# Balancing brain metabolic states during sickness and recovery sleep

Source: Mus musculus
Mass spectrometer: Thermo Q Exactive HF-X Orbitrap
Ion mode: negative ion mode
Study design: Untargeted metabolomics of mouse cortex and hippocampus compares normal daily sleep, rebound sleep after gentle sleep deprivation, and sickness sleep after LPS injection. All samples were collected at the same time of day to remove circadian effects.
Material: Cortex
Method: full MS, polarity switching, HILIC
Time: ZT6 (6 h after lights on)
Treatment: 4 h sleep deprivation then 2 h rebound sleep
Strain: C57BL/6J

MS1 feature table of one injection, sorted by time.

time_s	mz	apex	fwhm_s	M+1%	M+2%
178	359.0302	5.4e5	16	-	-
178	293.1503	4.8e5	3	-	-
178	159.1026	4.4e5	4	-	-
178	156.0301	3.7e5	4	-	-
178	93.0457	3.7e5	7	-	-
178	124.0596	3.4e5	9	-	-
178	215.1045	3.3e5	12	-	-
178	166.0510	3.2e5	7	-	-
178	165.0556	3.1e5	4	-	-
178	127.0399	3.0e5	37	-	-
178	185.0455	3.0e5	4	-	-
178	187.0981	3.0e5	13	-	-
179	129.0920	2.5e6	15	-	-
179	130.0508	1.9e6	7	-	-
179	134.0471	1.7e6	4	-	-
179	152.5345	9.7e5	4	-	-
179	151.0512	6.0e5	4	-	-
179	88.0404	4.0e5	17	-	-
179	772.9355	3.3e5	3	-	-
179	306.0765	3.3e5	4	-	-
179	103.9988	3.2e5	15	-	-
181	378.2413	2.7e6	7	19	-
181	376.2257	5.0e5	7	-	-
181	380.2570	3.1e5	8	-	-
183	157.1233	4.4e6	13	-	-
183	93.0345	3.7e6	6	-	-
183	106.0409	2.8e6	4	-	-
183	73.0294	2.1e6	7	-	-
183	91.0285	1.9e6	11	-	-
183	128.0352	1.4e6	22	-	-
183	95.9801	7.0e5	98	-	-
183	117.0192	6.5e5	56	-	-
184	917.4802	7.3e5	11	115	-
184	94.9902	3.0e5	13	-	-
186	101.0607	4.5e6	8	-	-
186	107.0362	1.0e6	4	-	-
186	133.0518	4.8e5	4	-	-
186	145.0519	3.3e5	6	-	-
186	131.0361	3.2e5	3	-	-
186	150.0671	3.0e5	4	-	-
189	187.0418	1.3e6	6	-	-
190	73.0294	2.1e6	6	-	-
191	89.0311	3.6e6	8	-	-
191	181.0505	6.6e5	19	-	-
191	76.9700	6.0e5	81	-	-
191	89.0395	4.8e5	8	-	-
191	309.1124	3.1e5	19	-	-
191	137.0606	3.1e5	13	-	-
193	93.0344	4.1e6	34	-	-
193	143.1076	3.6e6	10	-	-
193	138.0195	3.2e6	8	-	-
193	129.0920	2.7e6	44	-	-
193	96.9695	1.6e6	61	-	-
193	93.0012	8.7e5	212	-	-
194	89.0254	2.4e6	7	-	-
194	89.0088	5.9e5	7	-	-
195	73.0294	2.3e6	30	-	-
197	87.0452	3.5e6	18	-	-
197	91.0285	3.4e6	8	-	-
197	138.0195	3.4e6	27	-	-
198	353.1452	9.5e5	11	-	-
199	187.0418	2.5e6	11	-	-
199	82.0410	7.8e5	6	-	-
199	76.9880	3.8e5	8	-	-
199	108.0202	3.3e5	10	-	-
200	109.0406	2.9e6	4	-	-
200	107.0362	2.1e6	6	-	-
200	83.0250	1.9e6	4	-	-
200	132.0565	1.7e6	6	-	-
200	145.0518	1.4e6	8	-	-
200	120.0566	1.2e6	6	-	-
200	136.0514	1.1e6	6	-	-
200	92.0253	1.1e6	6	-	-
200	163.0623	1.0e6	4	-	-
200	148.0515	9.9e5	8	-	-
200	130.0409	9.6e5	10	-	-
200	133.0518	9.2e5	7	-	-
200	171.0670	6.8e5	4	-	-
200	105.0456	6.6e5	7	-	-
200	118.0409	6.6e5	8	-	-
200	121.0518	6.3e5	9	-	-
200	147.0675	6.0e5	8	-	-
200	159.0675	6.0e5	6	-	-
200	110.0358	5.9e5	7	-	-
200	131.0362	5.7e5	8	-	-
200	122.0358	5.7e5	7	-	-
200	150.0670	5.7e5	7	-	-
200	157.0519	5.5e5	9	-	-
200	111.0562	5.0e5	9	-	-
200	175.0624	4.8e5	10	-	-
200	107.0249	4.5e5	10	-	-
200	134.0359	4.4e5	9	-	-
200	95.0249	4.1e5	9	-	-
200	134.0722	3.8e5	10	-	-
200	81.0458	3.6e5	7	-	-
200	189.0781	3.5e5	8	-	-
200	144.0565	3.4e5	8	-	-
200	82.0298	3.1e5	9	-	-
200	146.0723	3.0e5	10	-	-
200	116.0253	3.0e5	8	-	-
202	129.0192	2.1e6	27	-	-
204	115.0763	4.5e6	12	-	-
204	111.0199	3.4e6	7	7	-
205	89.0087	1.1e6	17	-	-
206	273.0762	6.6e5	13	-	-
207	84.0091	1.1e6	37	-	-
207	236.0047	5.6e5	16	-	-
209	186.0454	2.4e6	15	6	-
209	89.0214	1.8e6	16	-	-
211	179.0560	5.5e5	21	-	-
211	289.0372	3.8e5	12	-	-
211	270.9754	3.2e5	18	-	-
211	94.9902	2.9e5	19	-	-
215	89.0093	1.6e6	8	-	-
215	89.2694	1.2e6	8	-	-
215	88.7802	1.2e6	8	-	-
215	377.0408	7.1e5	12	-	-
216	89.0206	1.8e6	17	-	-
217	160.0614	4.9e5	16	-	-
217	288.9859	3.2e5	15	-	-
218	178.0179	4.2e5	9	-	-
220	129.0192	2.6e6	7	-	-
222	138.0196	3.0e6	6	-	-
223	93.0345	4.3e6	6	-	-
223	143.1076	3.6e6	21	-	-
223	138.0195	3.2e6	3	-	-
223	191.0196	2.5e6	45	-	-
223	134.0471	2.1e6	7	-	-
223	223.1187	7.1e5	14	-	-
224	85.0295	1.1e6	37	-	-
224	135.0451	4.3e5	20	-	-
224	130.0508	3.1e5	19	-	-
226	89.0178	1.9e6	7	-	-
227	134.0471	4.5e6	5	-	-
227	138.0195	3.3e6	5	-	-
227	91.0292	1.1e6	11	-	-
227	132.0566	7.1e5	6	-	-
227	120.0566	5.1e5	6	-	-
227	82.0410	5.1e5	6	-	-
227	163.0624	5.0e5	6	-	-
227	145.0519	4.5e5	6	-	-
227	110.0359	4.3e5	11	-	-
227	107.0443	4.2e5	8	-	-
227	148.0516	4.2e5	7	-	-
227	105.0457	4.1e5	5	-	-
227	133.0519	4.1e5	6	-	-
227	130.0409	3.8e5	7	-	-
227	147.0675	3.0e5	9	-	-
227	122.0359	3.0e5	10	-	-
227	157.0520	2.9e5	12	-	-
227	81.0458	2.9e5	5	-	-
230	103.0400	2.6e6	11	-	-
230	186.0455	1.0e6	6	-	-
230	89.0318	6.3e5	3	-	-
231	87.0452	3.8e6	24	-	-
231	129.0192	3.1e6	11	-	-
232	129.0920	2.6e6	10	-	-
232	73.0294	2.4e6	20	-	-
232	239.0438	1.3e6	16	-	-
233	93.0345	4.0e6	10	-	-
233	163.0625	3.5e5	7	-	-
234	119.0348	4.3e5	29	-	-
238	169.0175	2.1e6	14	6	4
239	417.1167	5.6e5	16	-	-
241	143.1076	3.7e6	14	-	-
241	96.9695	1.6e6	54	-	-
241	158.1266	5.3e5	355	-	-
242	121.0294	4.6e6	42	-	-
242	448.0405	7.3e5	21	-	-
242	134.0343	5.9e5	5	-	-
243	138.0195	3.8e6	21	-	-
243	129.0920	2.7e6	8	-	-
243	171.1390	1.7e6	44	-	-
243	533.1863	1.7e6	14	18	4
243	541.1720	1.3e6	15	21	-
243	477.1773	9.7e5	19	18	-
243	107.0362	7.1e5	14	-	-
243	540.1758	2.9e5	16	-	-
244	73.0294	2.3e6	11	-	-
244	106.0409	2.1e6	5	-	-
246	132.0567	4.5e6	5	-	-
246	143.1076	3.6e6	5	-	-
246	121.0519	3.1e6	6	-	-
246	163.0624	3.1e6	5	-	-
246	145.0519	2.8e6	9	-	-
246	148.0516	2.5e6	5	-	-
246	131.0363	2.4e6	7	-	-
246	120.0566	2.3e6	5	-	-
246	133.0520	2.2e6	6	4	16
246	91.0301	2.0e6	5	-	-
246	147.0675	1.9e6	5	-	-
246	171.0672	1.8e6	5	-	-
246	118.0410	1.7e6	6	-	-
246	122.0359	1.7e6	5	-	-
246	130.0410	1.6e6	6	-	-
246	124.0515	1.5e6	5	-	-
246	92.0254	1.4e6	5	-	-
246	150.0671	1.4e6	5	-	-
246	159.0675	1.4e6	7	-	-
246	83.0251	1.3e6	5	-	-
